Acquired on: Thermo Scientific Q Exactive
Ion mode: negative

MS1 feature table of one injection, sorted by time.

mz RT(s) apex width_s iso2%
313.239 246 4.0e4 24 -
351.220 246 3.9e4 12 -
187.134 246 3.9e4 9 -
180.947 246 3.7e4 6 -
101.061 247 4.2e5 69 -
247.120 247 3.3e5 6 -
71.014 247 1.7e5 31 -
840.533 247 1.6e5 6 -
165.078 247 1.5e5 9 -
85.029 247 1.4e5 28 -
183.041 247 8.7e4 6 -
218.094 247 8.6e4 33 -
263.115 247 7.7e4 6 -
267.091 247 7.7e4 9 -
299.092 247 7.3e4 6 -
137.083 247 6.7e4 9 -
868.565 247 6.6e4 6 -
742.540 247 6.5e4 7 -
324.136 247 6.0e4 10 -
714.509 247 5.7e4 7 -
765.528 247 4.6e4 6 -
116.080 247 4.4e4 32 -
184.052 247 4.4e4 10 -
513.996 247 4.2e4 6 -
285.208 247 3.9e4 12 -
333.112 247 3.9e4 6 -
844.564 249 2.6e5 10 25
816.532 249 2.6e5 7 31
864.577 249 9.1e4 7 -
892.608 249 4.3e4 6 -
868.608 250 1.8e5 9 -
840.577 250 1.7e5 9 -
342.080 250 9.9e4 9 -
221.067 250 4.2e4 65 -
107.036 250 3.9e4 32 -
95.976 250 3.7e4 27 -
136.892 251 4.2e5 19 -
135.895 251 1.7e5 18 -
95.980 251 1.0e5 24 -
820.564 251 9.0e4 13 27
